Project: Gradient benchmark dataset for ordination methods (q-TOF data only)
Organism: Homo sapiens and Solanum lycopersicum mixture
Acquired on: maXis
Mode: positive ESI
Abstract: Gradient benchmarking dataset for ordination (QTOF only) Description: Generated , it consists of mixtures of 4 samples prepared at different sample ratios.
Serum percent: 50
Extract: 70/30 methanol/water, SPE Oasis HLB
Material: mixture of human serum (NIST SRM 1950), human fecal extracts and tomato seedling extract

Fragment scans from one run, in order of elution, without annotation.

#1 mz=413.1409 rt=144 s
107.047:17 123.079:1 144.082:2 146.060:2 170.060:1 188.071:1 248.105:4 252.102:4 253.104:1 260.095:1 261.101:17 262.105:3 273.106:2 294.111:5 295.105:1 367.143:100 368.147:23 369.154:4

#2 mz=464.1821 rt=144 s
105.072:6 112.073:7 119.051:5 137.036:5 137.059:18 156.075:8 161.132:8 172.094:6 175.073:7 203.070:100 204.073:16 219.052:7 225.045:8 269.086:7 288.159:93 289.161:14 340.192:6 444.326:9

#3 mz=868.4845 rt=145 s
113.111:81 123.043:76 173.124:100 244.087:78 409.155:75 466.184:75 688.317:76

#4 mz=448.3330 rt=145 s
100.075:2 145.099:2 156.101:5 159.116:2 161.097:2 161.131:20 162.133:2 215.181:2 255.209:21 256.212:5 273.221:42 274.224:10 383.294:9 384.300:2 412.319:6 430.330:100 431.334:27 432.342:4

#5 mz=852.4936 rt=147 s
134.088:68 163.040:56 167.062:62 187.127:53 229.153:56 299.160:65 327.205:52 330.140:61 351.184:53 389.136:64 430.335:52 459.025:69 681.859:57 803.592:54 850.461:100

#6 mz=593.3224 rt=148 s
164.072:6 166.090:5 181.104:5 254.173:5 301.150:4 343.163:75 344.171:93 345.180:100 346.183:20 438.239:7 466.233:18 467.234:11 468.250:72 469.255:29 470.265:35 471.261:8 563.326:6 591.313:17

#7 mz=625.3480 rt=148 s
331.953:2 343.164:2 344.173:6 393.969:4 413.975:2 415.971:2 455.988:2 468.248:10 469.253:4 475.992:4 477.988:6 540.006:14 541.010:4 558.017:5 593.332:5 594.336:2 622.028:100 623.031:31

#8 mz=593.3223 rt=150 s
271.143:1 285.160:2 301.151:1 325.153:1 343.164:47 344.171:100 345.175:20 346.178:3 466.235:1 468.247:16 469.254:16 470.259:5 593.331:24

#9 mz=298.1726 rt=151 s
124.074:24 126.090:29 152.069:23 166.085:59 178.085:30 180.101:29 198.113:11 211.123:40 212.130:39 213.138:33 225.135:28 226.145:15 227.153:13 270.135:12 271.142:34 272.150:32 285.159:100 286.162:22

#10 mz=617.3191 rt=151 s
148.072:25 190.082:38 202.083:66 281.160:11 313.151:8 315.167:38 327.168:38 328.169:10 345.178:12 367.162:31 401.136:8 448.260:8 470.264:14 492.246:100 493.247:29 508.212:9 540.007:8 595.356:9

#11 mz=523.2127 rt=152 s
107.047:37 108.051:5 188.069:12 205.097:3 234.090:2 236.106:36 237.107:4 252.101:7 271.144:4 272.152:9 273.153:2 294.112:100 295.114:19 296.114:2 311.138:3 340.133:6 400.152:34 401.155:8

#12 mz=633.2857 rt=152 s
133.063:7 383.128:37 398.095:5 399.099:9 401.137:100 402.143:19 470.263:28 471.271:5 508.214:68 509.218:24 510.217:6 524.179:9 526.225:9 527.230:5 595.346:21 596.349:6 622.029:15 633.294:29

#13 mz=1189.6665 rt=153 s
141.054:7 155.070:8 205.103:6 470.259:12 547.341:3 593.342:4 595.348:100 596.344:25 597.351:9 622.038:10 633.285:6 724.243:4

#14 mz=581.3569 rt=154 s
122.092:3 124.083:3 130.090:3 137.118:3 150.089:4 152.106:12 164.069:3 164.107:4 166.082:5 178.086:3 180.100:8 201.128:3 330.192:7 331.199:39 332.208:11 456.284:100 457.287:32 579.307:3

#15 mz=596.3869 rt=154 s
126.090:3 166.085:5 178.085:1 180.101:3 285.158:1 299.175:1 300.181:2 303.169:2 343.165:1 344.172:5 345.180:65 346.183:12 347.186:2 470.264:100 471.267:29 472.270:5 593.334:1

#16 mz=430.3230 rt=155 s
98.059:4 100.073:9 128.070:100 129.072:6 140.104:11 145.100:3 147.114:6 149.133:6 156.102:13 159.117:5 161.131:33 162.135:5 215.180:4 255.210:19 273.220:19 274.219:4 412.317:7 413.250:4

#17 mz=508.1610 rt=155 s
139.041:6 173.129:6 227.074:8 255.081:6 263.081:16 265.059:9 281.086:15 291.077:24 299.097:18 300.106:7 309.087:100 310.087:16 327.091:18 328.105:6 345.100:7 355.185:6 445.155:9 490.159:16

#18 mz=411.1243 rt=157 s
135.086:6 202.092:6 223.093:8 224.089:6 273.119:7 284.128:5 287.022:5 288.024:12 311.184:5 313.204:7 320.055:5 339.218:8 341.232:5 350.103:5 365.126:100 366.138:21 383.141:34

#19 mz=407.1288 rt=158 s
230.033:2 258.030:19 259.030:2 260.028:7 286.027:100 287.029:18 288.024:27 289.029:3 314.053:2 318.052:20 319.055:1 320.050:5 339.216:3 346.088:3 362.078:2 364.087:5 390.107:1

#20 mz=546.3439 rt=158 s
110.069:19 156.075:100 157.078:7 213.164:3 227.144:3 295.206:3 319.238:4 337.253:14 338.255:6 446.315:6 464.327:3 492.322:40 493.325:11 510.332:34 511.335:14 528.343:25 529.346:12 546.352:73

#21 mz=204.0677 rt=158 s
126.042:32 139.051:65 149.018:29 150.045:32 152.060:33 161.011:30 162.025:30 166.064:32 167.074:100 168.082:42 173.014:31 175.035:58 180.081:29 191.019:31 194.059:37 195.068:60 200.025:50 202.037:49

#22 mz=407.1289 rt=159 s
230.036:3 258.031:22 259.035:3 260.029:8 286.026:100 287.029:15 288.024:27 289.025:2 314.058:2 318.053:16 319.055:3 320.047:4 346.082:1 362.080:1 364.092:3

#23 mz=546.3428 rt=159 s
110.070:29 111.070:3 156.075:100 157.083:4 229.161:3 255.178:3 295.208:3 319.239:5 337.251:15 446.324:5 474.320:3 492.323:35 493.325:11 494.006:3 510.334:32 511.334:14 528.344:25 529.344:9

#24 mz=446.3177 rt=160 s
100.073:5 128.068:15 133.101:3 140.104:2 156.102:5 158.117:3 161.132:13 255.213:8 256.213:3 271.204:17 273.221:17 274.223:2 325.154:5 428.315:100 429.318:30 430.330:75 431.334:11 446.324:4

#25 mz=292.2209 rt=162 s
105.069:13 107.067:4 108.080:21 120.078:23 147.046:4 149.013:5 150.083:4 163.134:12 168.102:9 176.142:18 190.158:9 229.100:4 235.128:5 246.217:5 247.225:10 274.216:88 275.216:14 292.223:100

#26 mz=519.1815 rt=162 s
107.045:47 115.077:14 186.089:13 214.081:15 219.036:13 219.064:16 252.103:17 261.100:30 266.202:13 273.158:14 278.116:16 367.143:64 374.188:40 400.152:58 473.187:100 474.191:84 475.203:13 505.151:20

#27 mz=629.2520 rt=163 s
107.047:44 136.075:11 236.109:29 294.113:100 295.109:38 311.136:26 340.134:10 342.152:23 343.165:14 344.170:16 400.111:22 400.156:88 401.158:33 417.183:25 502.257:11 506.200:49 507.201:9 523.227:10

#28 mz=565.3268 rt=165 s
133.061:11 151.036:10 180.101:9 181.049:9 245.041:10 255.148:24 300.189:12 315.170:100 316.167:13 412.253:17 422.246:78 423.245:22 424.255:17 440.259:9 441.260:22 442.257:9 547.330:13 563.350:10

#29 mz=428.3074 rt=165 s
96.064:10 100.078:17 121.067:20 128.068:100 139.050:11 147.119:10 161.131:25 163.154:10 180.101:30 189.160:10 235.130:11 239.128:10 271.203:28 335.162:14 381.281:18 396.291:17 410.296:20 412.317:22

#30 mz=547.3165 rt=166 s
126.091:3 180.097:2 225.138:4 239.155:2 255.128:2 255.145:2 271.144:7 272.150:32 273.155:6 297.160:35 298.166:100 299.169:24 300.173:3 420.228:3 421.248:3 422.243:53 423.250:22 424.256:3

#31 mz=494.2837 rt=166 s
123.039:3 198.123:3 199.103:3 229.084:4 247.085:3 274.225:6 288.131:4 302.147:3 368.335:8 369.344:5 396.326:16 397.325:6 407.200:4 413.317:4 414.248:3 414.335:100 415.339:28 416.340:3

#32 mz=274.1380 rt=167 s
91.049:4 115.053:18 116.057:4 119.044:6 123.043:14 133.064:10 134.071:4 143.046:30 147.044:25 150.092:6 151.097:5 152.106:7 154.076:4 161.058:22 171.042:20 189.053:100 190.059:17 274.140:9

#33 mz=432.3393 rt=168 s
84.079:6 135.114:4 147.116:7 149.095:8 159.119:3 161.131:32 173.137:4 255.210:29 256.219:4 273.220:67 274.224:16 385.311:3 412.325:4 414.271:7 414.336:100 415.339:29 430.337:3 432.344:14

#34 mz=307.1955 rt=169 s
105.066:6 108.082:4 109.090:2 110.094:3 121.087:2 122.095:89 123.100:12 126.091:7 136.110:11 137.111:2 164.105:11 165.099:3 180.102:6 182.116:100 183.120:19 184.125:2 247.179:13 248.185:4

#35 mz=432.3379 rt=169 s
140.108:3 159.112:7 161.134:31 163.114:6 213.164:3 255.212:34 256.223:4 273.188:4 273.221:61 274.225:17 275.229:6 278.190:4 357.274:4 385.303:4 396.323:4 414.336:100 415.342:27 430.329:6

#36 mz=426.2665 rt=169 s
119.051:2 122.096:8 126.092:2 134.097:2 150.091:5 151.027:2 178.086:2 180.103:3 227.153:3 241.170:4 272.153:7 285.154:2 286.164:2 300.183:14 301.191:100 302.195:27 303.183:4 339.216:2

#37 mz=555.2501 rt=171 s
121.028:28 121.062:27 151.040:34 153.086:25 213.135:59 257.125:45 287.051:36 295.145:31 446.157:35 450.241:34 454.232:31 482.243:36 493.253:27 495.240:59 511.282:38 537.245:33 540.225:27 553.244:100

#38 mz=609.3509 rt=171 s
107.047:3 137.055:4 164.069:4 180.102:29 194.122:6 229.067:3 299.063:4 303.174:4 358.182:15 359.197:69 360.203:16 361.174:4 482.144:4 484.202:4 484.279:100 485.285:35 486.279:4 607.349:4

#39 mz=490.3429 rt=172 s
135.079:28 147.079:13 147.115:7 149.095:14 159.115:4 161.131:33 162.135:4 255.210:31 256.213:7 273.221:100 274.224:19 383.292:10 395.294:10 412.320:31 413.323:10 443.315:17 444.319:5 472.341:4

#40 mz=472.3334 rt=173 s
135.079:31 145.096:7 147.079:15 147.113:8 149.094:18 159.115:9 161.131:42 162.135:8 253.191:9 255.211:68 256.212:9 273.220:100 274.226:39 383.292:8 395.297:6 412.319:36 413.325:12 443.315:11

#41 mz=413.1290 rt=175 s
107.047:31 112.073:100 135.115:30 142.940:41 143.124:19 145.103:27 147.119:21 161.131:33 172.119:21 185.132:19 193.085:21 197.129:21 209.077:31 253.191:31 255.214:23 273.036:43 273.218:32 282.088:21

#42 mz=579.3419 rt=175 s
298.168:7 299.176:15 300.185:21 304.118:7 394.215:20 408.235:7 421.234:6 422.244:100 423.254:99 424.261:40 425.260:12 436.173:53 437.179:17 454.186:15 547.326:24 548.327:12 549.345:7 577.326:6

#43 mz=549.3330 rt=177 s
122.094:2 126.090:2 136.112:3 166.084:6 180.101:4 257.162:3 283.179:2 299.175:27 300.180:15 301.190:100 302.194:18 303.169:2 303.197:2 424.259:90 425.262:26 426.274:73 427.278:22 428.278:2

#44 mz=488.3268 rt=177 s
121.062:9 135.115:8 161.130:26 165.089:11 255.208:32 271.206:20 273.220:58 383.293:20 384.294:9 410.304:8 412.320:34 413.320:10 428.315:28 429.319:9 430.331:100 431.335:22 472.341:28 473.346:12

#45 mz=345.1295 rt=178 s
165.069:25 166.077:68 167.079:8 186.061:1 193.076:4 201.046:100 202.049:12 203.043:25 204.045:3 260.039:2

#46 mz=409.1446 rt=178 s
165.009:28 170.059:40 176.034:15 178.041:18 206.036:100 208.034:27 208.060:98 220.052:77 222.049:20 232.053:19 238.062:59 240.061:16 248.047:27 260.047:24 288.043:16 294.089:29 334.083:54 377.127:23

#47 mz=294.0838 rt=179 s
115.053:9 116.060:8 149.014:100 151.011:26 156.078:8 157.087:7 167.075:6 170.058:9 177.009:10 184.073:9 185.083:11 192.025:5 213.077:15 220.051:73 221.056:15 222.051:20 248.045:15 250.041:6

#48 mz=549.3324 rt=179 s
227.153:2 285.159:2 299.175:48 300.182:100 301.186:19 302.189:2 424.259:10 425.266:17 426.270:5

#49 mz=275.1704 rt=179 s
110.058:18 124.074:17 125.081:12 136.073:30 164.069:32 197.108:39 198.114:34 209.116:11 211.124:17 212.127:31 213.135:11 225.138:75 226.146:68 227.153:62 239.154:31 240.163:32 241.171:100 242.174:14

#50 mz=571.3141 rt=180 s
148.071:25 299.138:42 299.172:40 300.139:15 300.185:100 301.187:15 321.156:68 322.162:90 323.171:83 446.243:69 447.246:54 448.258:44 464.218:14 466.233:73 467.230:24 549.339:24 550.351:18 571.322:81

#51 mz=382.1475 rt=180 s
134.042:3 165.019:6 182.049:100 183.035:3 194.021:3 194.048:32 195.052:4 197.085:3 225.050:3 240.129:4 250.110:48 251.114:7 252.111:4 255.126:3 292.116:3 339.219:4 348.310:5 382.148:3

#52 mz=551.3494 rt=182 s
122.094:1 126.090:2 136.111:1 166.085:2 180.101:2 299.175:13 300.182:29 301.190:64 302.193:11 303.172:1 303.193:1 424.260:3 425.266:4 426.274:100 427.277:29 428.279:4 549.342:5

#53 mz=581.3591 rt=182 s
255.145:7 257.163:16 285.159:12 286.163:7 299.176:27 300.183:80 301.184:11 394.214:10 422.243:62 423.247:26 424.258:100 425.262:26 426.269:6 547.333:17 548.330:9 549.343:55 550.349:22 551.359:6

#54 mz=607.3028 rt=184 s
168.102:14 180.101:13 293.187:8 299.136:5 301.155:9 315.049:100 316.054:21 348.204:4 392.197:3 406.216:5 421.240:5 446.241:3 448.255:5 464.217:24 465.224:20 466.224:6 480.126:10 589.300:11

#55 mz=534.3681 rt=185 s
121.063:6 147.116:6 161.094:6 161.132:9 165.090:8 255.209:9 281.227:13 299.236:39 300.238:12 317.247:26 427.320:29 428.324:8 456.346:29 457.352:10 474.357:100 475.363:26 516.365:13 517.374:5

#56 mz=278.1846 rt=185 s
91.052:20 105.068:34 117.068:41 129.068:19 155.085:27 178.076:31 179.084:34 191.085:100 192.090:27 193.101:13 203.085:31 204.092:34 205.100:58 217.100:12 218.108:65 219.111:14 233.132:61 234.135:12

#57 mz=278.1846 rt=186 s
91.052:21 105.068:40 115.053:14 117.068:48 129.068:17 155.084:26 178.077:34 179.084:35 191.085:100 192.090:27 193.100:18 203.085:35 204.092:37 205.100:57 206.104:12 218.108:66 219.112:12 233.131:54

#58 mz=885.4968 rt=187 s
104.050:6 180.101:11 343.159:13 456.248:5 468.202:5 468.249:43 469.257:11 581.342:6 591.292:4 593.332:37 594.339:19 595.338:4 635.335:5 757.382:4 760.422:32 761.431:10 883.493:11 885.509:100

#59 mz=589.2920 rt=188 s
136.065:5 297.123:50 298.130:8 299.139:25 342.142:5 344.170:6 360.211:5 369.163:5 390.180:9 404.198:10 420.217:9 462.200:10 463.207:10 464.215:100 465.217:27 466.234:33 467.231:5 558.046:5

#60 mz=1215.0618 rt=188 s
120.079:9 136.073:14 144.064:12 155.070:38 167.024:12 173.077:19 186.076:36 189.089:19 196.060:11 201.085:12 204.088:33 205.106:12 215.048:11 217.089:13 274.092:100 275.096:19 288.121:20 292.099:38
